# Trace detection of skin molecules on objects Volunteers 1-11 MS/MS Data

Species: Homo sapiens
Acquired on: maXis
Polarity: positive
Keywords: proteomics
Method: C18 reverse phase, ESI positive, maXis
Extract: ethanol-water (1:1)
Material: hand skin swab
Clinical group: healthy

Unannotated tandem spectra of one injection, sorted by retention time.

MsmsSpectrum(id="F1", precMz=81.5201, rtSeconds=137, MZ=[79.518, 79.017], abundance=[84, 100])

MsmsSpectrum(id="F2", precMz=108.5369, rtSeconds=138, MZ=[99.532, 98.513, 98.014, 97.514, 95.030, 87.526], abundance=[29, 100, 32, 21, 26, 31])

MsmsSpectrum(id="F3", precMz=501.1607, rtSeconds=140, MZ=[501.161, 498.243, 496.983, 486.890, 485.184, 472.070, 430.358, 386.658, 384.214, 381.805, 369.115, 324.020, 323.232, 318.085, 317.090, 307.098, 303.921, 247.178, 216.175, 176.030], abundance=[100, 19, 10, 18, 5, 28, 10, 6, 21, 3, 24, 7, 18, 26, 14, 16, 9, 18, 11, 19])

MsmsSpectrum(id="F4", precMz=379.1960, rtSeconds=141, MZ=[379.193, 361.130, 359.017, 345.345, 336.051, 331.208, 329.404, 328.946, 326.020, 283.105, 265.105, 205.086, 195.214, 193.877, 172.167, 171.154, 168.071, 154.095, 139.056], abundance=[100, 24, 38, 29, 30, 30, 25, 39, 11, 39, 54, 27, 34, 34, 5, 33, 39, 38, 39])

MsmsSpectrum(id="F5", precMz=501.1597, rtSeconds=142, MZ=[501.153, 471.116, 461.979, 457.182, 441.219, 438.167, 417.045, 412.137, 392.882, 370.082, 317.083, 304.830, 299.960, 298.306, 269.176, 251.128, 238.983, 185.038, 183.023, 78.987], abundance=[100, 4, 15, 11, 14, 20, 14, 11, 24, 23, 13, 15, 17, 2, 13, 15, 16, 18, 10, 2])

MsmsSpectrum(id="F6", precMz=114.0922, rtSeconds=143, MZ=[114.094, 108.958, 92.020, 86.062], abundance=[100, 30, 32, 38])

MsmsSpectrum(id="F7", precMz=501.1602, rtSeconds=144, MZ=[501.158, 498.740, 495.092, 488.872, 486.131, 473.537, 460.825, 454.889, 450.804, 449.775, 441.905, 441.337, 430.808, 415.333, 413.107, 410.085, 403.327, 400.926, 395.002, 378.157, 370.783, 349.197, 339.890, 339.124, 334.896, 328.074, 326.890, 319.894, 317.090, 304.847, 302.927, 288.022, 221.072, 183.066, 172.040, 123.042], abundance=[100, 6, 3, 4, 6, 6, 4, 4, 6, 6, 3, 7, 5, 9, 8, 6, 5, 5, 8, 9, 8, 5, 12, 3, 8, 6, 8, 9, 11, 6, 7, 6, 7, 9, 9, 8])

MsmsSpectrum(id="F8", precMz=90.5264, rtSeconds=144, MZ=[90.527, 88.524, 88.023, 80.566, 79.020], abundance=[21, 21, 100, 8, 55])

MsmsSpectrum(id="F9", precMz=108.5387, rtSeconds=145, MZ=[104.014, 98.574, 98.511, 97.524, 90.510, 88.020, 79.019], abundance=[31, 14, 100, 43, 46, 54, 43])

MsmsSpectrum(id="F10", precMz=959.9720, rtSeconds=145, MZ=[959.970, 956.515, 951.325, 948.052, 932.713, 914.033, 869.052, 862.498, 852.788, 841.991, 825.898, 818.365, 765.371, 762.211, 741.997, 732.105, 721.040, 650.005, 575.211, 549.741, 534.203, 501.142, 480.487, 435.930, 434.913], abundance=[100, 29, 17, 16, 55, 24, 32, 29, 29, 27, 38, 20, 52, 32, 21, 26, 47, 31, 46, 38, 41, 27, 53, 44, 24])

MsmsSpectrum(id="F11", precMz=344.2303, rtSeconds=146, MZ=[344.230, 340.290, 337.175, 329.196, 328.225, 328.190, 327.235, 327.203, 326.125, 272.902, 269.176, 267.156, 259.889, 249.058, 215.118, 214.099, 211.074, 200.141, 185.088, 178.113, 177.114, 169.099, 166.092, 163.079, 161.028, 153.049, 148.972], abundance=[19, 14, 34, 23, 44, 12, 27, 100, 25, 14, 17, 22, 23, 28, 24, 24, 28, 15, 27, 20, 28, 28, 15, 34, 3, 56, 3])

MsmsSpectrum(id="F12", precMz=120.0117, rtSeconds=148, MZ=[120.013, 105.860, 102.011, 101.948, 92.121, 79.017, 78.987], abundance=[100, 15, 21, 27, 14, 19, 5])

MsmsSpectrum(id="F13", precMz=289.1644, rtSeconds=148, MZ=[289.163, 272.990, 270.319, 264.128, 242.925, 232.118, 220.871, 215.083, 193.910, 179.070, 153.055, 139.035, 124.050, 100.140], abundance=[100, 7, 4, 7, 7, 8, 8, 4, 3, 11, 5, 6, 7, 1])

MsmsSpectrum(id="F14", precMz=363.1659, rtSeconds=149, MZ=[363.165, 359.888, 344.204, 340.914, 270.813, 267.862, 264.882, 250.079, 241.882, 237.044, 223.923, 204.085, 193.047, 189.080, 186.991, 165.160], abundance=[100, 23, 32, 22, 33, 36, 12, 21, 31, 36, 40, 36, 35, 34, 28, 15])

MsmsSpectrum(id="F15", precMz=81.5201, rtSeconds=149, MZ=[79.017], abundance=[100])

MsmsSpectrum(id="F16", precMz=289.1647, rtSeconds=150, MZ=[289.162, 287.143, 287.081, 286.906, 282.884, 252.166, 252.134, 250.929, 231.122, 231.074, 228.157, 227.121, 210.843, 201.850, 179.091, 174.073, 169.190, 139.049, 111.085, 90.981], abundance=[100, 8, 5, 7, 6, 7, 5, 7, 5, 5, 8, 6, 9, 7, 9, 8, 4, 7, 9, 7])

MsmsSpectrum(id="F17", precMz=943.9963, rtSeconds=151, MZ=[943.993, 923.196, 877.887, 871.176, 870.484, 833.035, 806.652, 791.048, 773.691, 749.122, 740.508, 733.430, 722.099, 682.815, 669.787, 635.759, 625.993, 597.887, 584.839, 569.667, 567.183, 480.805, 220.215], abundance=[100, 11, 10, 12, 7, 7, 15, 9, 9, 11, 3, 6, 10, 13, 18, 2, 5, 15, 15, 12, 10, 2, 2])

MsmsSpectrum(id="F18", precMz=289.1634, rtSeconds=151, MZ=[289.164, 287.176, 285.295, 232.115, 202.925, 186.904, 139.040, 126.096], abundance=[100, 13, 15, 17, 2, 18, 20, 5])

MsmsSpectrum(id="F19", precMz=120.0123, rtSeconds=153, MZ=[120.010], abundance=[100])

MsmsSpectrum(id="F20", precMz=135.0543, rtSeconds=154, MZ=[135.053, 132.541, 112.528, 100.488], abundance=[100, 16, 26, 7])

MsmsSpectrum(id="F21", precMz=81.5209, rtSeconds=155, MZ=[79.019, 76.984, 76.028], abundance=[100, 69, 92])

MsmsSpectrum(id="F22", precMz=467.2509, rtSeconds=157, MZ=[467.244, 449.087, 439.879, 427.820, 385.458, 358.892, 342.270, 337.098, 283.145, 282.894, 254.771, 218.066, 195.094, 168.010, 135.063, 91.042], abundance=[100, 13, 13, 12, 15, 14, 9, 16, 19, 9, 20, 21, 17, 14, 15, 2])

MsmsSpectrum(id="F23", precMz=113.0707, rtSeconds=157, MZ=[113.070, 102.009, 86.058], abundance=[100, 42, 34])

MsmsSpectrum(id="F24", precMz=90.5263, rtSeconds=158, MZ=[90.524, 88.522, 88.023, 84.046, 79.017], abundance=[42, 37, 100, 41, 66])

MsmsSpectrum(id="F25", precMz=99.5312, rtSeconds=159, MZ=[97.028, 88.022, 86.970, 79.019], abundance=[100, 68, 70, 55])

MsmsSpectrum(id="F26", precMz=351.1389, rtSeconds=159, MZ=[351.142, 349.201, 349.170, 349.141, 347.155, 331.179, 322.689, 319.738, 313.988, 313.175, 307.000, 305.123, 304.965, 300.925, 297.993, 291.061, 283.322, 282.911, 277.978, 239.090, 182.106, 119.083], abundance=[100, 27, 25, 33, 19, 26, 21, 4, 29, 19, 24, 27, 29, 19, 30, 27, 11, 24, 24, 32, 27, 19])

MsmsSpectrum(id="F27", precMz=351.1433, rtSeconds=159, MZ=[351.144, 349.212, 346.396, 342.045, 339.219, 331.208, 328.780, 316.892, 316.134, 311.919, 307.025, 305.125, 305.100, 303.058, 293.069, 291.991, 265.112, 264.911, 253.193, 248.042, 206.910, 200.989, 195.069, 153.097, 143.074, 119.085, 111.085, 81.068], abundance=[100, 18, 14, 19, 4, 9, 14, 22, 6, 22, 21, 15, 28, 18, 19, 23, 15, 19, 17, 20, 19, 15, 18, 24, 26, 26, 29, 14])

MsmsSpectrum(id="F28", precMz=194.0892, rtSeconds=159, MZ=[171.008, 170.956, 169.956, 168.084, 152.955, 137.028, 136.075, 136.051, 135.052, 121.884, 120.887, 107.959, 106.060, 86.093], abundance=[32, 27, 27, 27, 33, 36, 21, 8, 100, 4, 8, 29, 35, 29])

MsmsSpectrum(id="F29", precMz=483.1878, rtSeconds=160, MZ=[483.188, 473.281, 459.089, 421.263, 420.990, 420.712, 420.048, 406.728, 406.147, 380.162, 377.793, 377.402, 372.020, 352.792, 348.981, 344.861, 340.025, 331.147, 324.256, 312.014, 305.003, 278.087, 227.046, 145.122, 102.053], abundance=[100, 33, 41, 16, 11, 28, 15, 31, 30, 32, 16, 10, 38, 22, 20, 27, 11, 30, 34, 25, 18, 33, 28, 32, 21])

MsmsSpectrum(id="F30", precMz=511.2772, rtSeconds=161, MZ=[511.275, 509.151, 508.720, 493.185, 492.483, 472.519, 471.500, 441.081, 419.844, 410.870, 400.905, 377.005, 360.873, 317.058, 294.945, 259.132, 257.065, 205.064, 203.174, 181.045], abundance=[100, 10, 6, 7, 2, 12, 3, 9, 2, 8, 6, 11, 7, 10, 10, 3, 9, 5, 8, 10])
